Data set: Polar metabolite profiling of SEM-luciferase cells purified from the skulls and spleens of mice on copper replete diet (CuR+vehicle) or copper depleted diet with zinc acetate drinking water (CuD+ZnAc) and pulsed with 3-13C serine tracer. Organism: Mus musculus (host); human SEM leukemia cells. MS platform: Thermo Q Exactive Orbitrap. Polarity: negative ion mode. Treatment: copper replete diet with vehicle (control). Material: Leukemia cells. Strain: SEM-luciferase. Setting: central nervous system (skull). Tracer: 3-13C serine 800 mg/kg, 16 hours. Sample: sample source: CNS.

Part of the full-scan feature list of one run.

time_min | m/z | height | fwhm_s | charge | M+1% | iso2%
14.58 | 519.052 | 6.8e5 | 16 | 1 | 27 | -
14.58 | 277.058 | 2.8e5 | 16 | - | - | -
14.58 | 117.929 | 2.0e5 | 70 | - | - | -
14.60 | 129.020 | 3.6e6 | 20 | - | - | -
14.60 | 135.030 | 3.5e6 | 19 | - | - | -
14.60 | 80.965 | 1.5e6 | 7 | - | - | -
14.60 | 311.881 | 1.9e5 | 32 | - | - | -
14.60 | 304.062 | 1.7e5 | 13 | - | - | -
14.62 | 123.999 | 2.7e6 | 5 | - | - | -
14.62 | 185.987 | 5.1e5 | 35 | - | - | -
14.62 | 153.991 | 1.9e5 | 32 | - | - | -
14.64 | 309.917 | 2.5e5 | 16 | - | - | -
14.66 | 229.977 | 1.4e6 | 35 | - | - | -
14.68 | 449.107 | 1.8e5 | 15 | - | - | -
14.74 | 187.121 | 3.5e5 | 21 | - | - | -
14.74 | 426.956 | 1.7e5 | 22 | - | - | -
14.74 | 505.990 | 1.6e5 | 43 | - | - | -
14.76 | 96.960 | 1.1e6 | 22 | - | - | -
14.76 | 198.955 | 3.0e5 | 170 | - | - | -
14.76 | 125.901 | 2.6e5 | 23 | - | - | -
14.76 | 197.997 | 2.6e5 | 38 | - | - | -
14.78 | 115.004 | 1.3e6 | 19 | - | - | -
14.78 | 155.000 | 1.1e6 | 14 | - | - | -
14.78 | 313.879 | 1.6e5 | 26 | - | - | -
14.80 | 80.965 | 1.5e6 | 7 | - | - | -
14.84 | 136.943 | 1.6e5 | 110 | - | - | -
14.86 | 101.025 | 3.1e6 | 18 | - | - | -
14.86 | 116.929 | 1.6e6 | 8 | - | - | -
14.90 | 135.030 | 3.3e6 | 6 | - | - | -
14.90 | 123.999 | 2.9e6 | 21 | - | - | -
14.90 | 373.043 | 3.2e5 | 15 | - | - | -
14.90 | 197.978 | 3.0e5 | 39 | - | - | -
14.90 | 125.900 | 2.3e5 | 9 | - | - | -
14.90 | 274.951 | 2.2e5 | 61 | - | - | -
14.92 | 197.980 | 2.6e5 | 26 | - | - | -
14.96 | 235.954 | 2.0e5 | 56 | - | - | -
14.98 | 116.929 | 1.6e6 | 42 | - | - | -
15.00 | 80.965 | 1.5e6 | 14 | - | - | -
15.02 | 96.970 | 2.4e6 | 8 | - | - | -
15.02 | 125.901 | 2.0e5 | 23 | - | - | -
15.03 | 135.030 | 3.1e6 | 11 | - | - | -
15.05 | 254.983 | 4.2e6 | 16 | 1 | 8 | 5
15.13 | 112.988 | 6.8e5 | 18 | - | - | -
15.15 | 96.970 | 2.4e6 | 6 | - | - | -
15.25 | 101.025 | 3.1e6 | 15 | - | - | -
15.25 | 153.991 | 1.8e5 | 36 | - | - | -
15.25 | 154.004 | 1.6e5 | 23 | - | - | -
15.27 | 80.965 | 1.6e6 | 14 | - | - | -
15.27 | 153.991 | 2.0e5 | 66 | - | - | -
15.27 | 454.925 | 1.5e5 | 23 | - | - | -
15.29 | 135.030 | 3.4e6 | 14 | - | - | -
15.29 | 123.999 | 2.7e6 | 32 | - | - | -
15.29 | 155.000 | 1.2e6 | 34 | - | - | -
15.29 | 378.990 | 6.0e5 | 21 | - | - | -
15.29 | 410.984 | 5.6e5 | 25 | - | - | -
15.29 | 197.997 | 2.4e5 | 15 | - | - | -
15.29 | 427.960 | 2.0e5 | 16 | - | - | -
15.31 | 127.004 | 1.4e6 | 59 | - | - | -
15.31 | 366.972 | 8.5e5 | 22 | 1 | 16 | -
15.31 | 322.982 | 8.5e5 | 22 | 1 | 14 | -
15.33 | 168.984 | 5.9e5 | 21 | - | - | -
15.33 | 212.974 | 4.6e5 | 19 | - | - | -
15.33 | 508.929 | 2.1e5 | 19 | - | - | -
15.33 | 183.971 | 1.9e5 | 20 | - | - | -
15.33 | 204.977 | 1.4e5 | 14 | - | - | -
15.35 | 426.956 | 1.0e6 | 22 | - | - | -
15.35 | 432.944 | 3.7e5 | 19 | - | - | -
15.35 | 102.742 | 1.6e5 | 21 | - | - | -
15.37 | 129.020 | 3.3e6 | 18 | - | - | -
15.37 | 96.970 | 2.6e6 | 13 | - | - | -
15.37 | 510.887 | 7.5e5 | 18 | 1 | 29 | 12
15.37 | 167.976 | 5.2e5 | 21 | - | - | -
15.37 | 292.983 | 1.9e5 | 18 | - | - | -
15.37 | 414.952 | 1.9e5 | 19 | - | - | -
15.37 | 319.971 | 1.7e5 | 19 | - | - | -
15.37 | 410.740 | 1.4e5 | 15 | - | - | -
15.39 | 105.976 | 1.5e5 | 16 | - | - | -
15.41 | 101.025 | 3.3e6 | 13 | - | - | -
15.41 | 94.983 | 1.4e5 | 7 | - | - | -
15.43 | 822.933 | 2.6e5 | 14 | 1 | 36 | -
15.43 | 414.964 | 2.0e5 | 25 | - | - | -
15.43 | 197.980 | 1.9e5 | 16 | - | - | -
15.43 | 125.901 | 1.9e5 | 14 | - | - | -
15.48 | 154.003 | 1.7e5 | 20 | - | - | -
15.50 | 112.988 | 6.9e5 | 29 | - | - | -
15.52 | 229.000 | 1.6e5 | 25 | - | - | -
15.56 | 225.005 | 3.4e5 | 27 | - | - | -
15.58 | 245.954 | 2.6e5 | 23 | - | - | -
15.58 | 135.971 | 1.9e5 | 128 | - | - | -
15.58 | 268.047 | 1.6e5 | 21 | - | - | -
15.60 | 135.030 | 3.3e6 | 21 | - | - | -
15.60 | 129.020 | 3.0e6 | 5 | - | - | -
15.60 | 123.999 | 2.4e6 | 5 | - | - | -
15.60 | 155.000 | 1.1e6 | 20 | - | - | -
15.60 | 335.009 | 2.6e5 | 20 | - | - | -
15.62 | 88.988 | 1.2e6 | 41 | - | - | -
15.62 | 382.967 | 1.0e6 | 26 | - | - | -
15.64 | 444.949 | 4.6e5 | 25 | 1 | 19 | 17
15.64 | 154.004 | 1.6e5 | 18 | - | - | -
15.66 | 184.992 | 3.5e5 | 21 | - | - | -
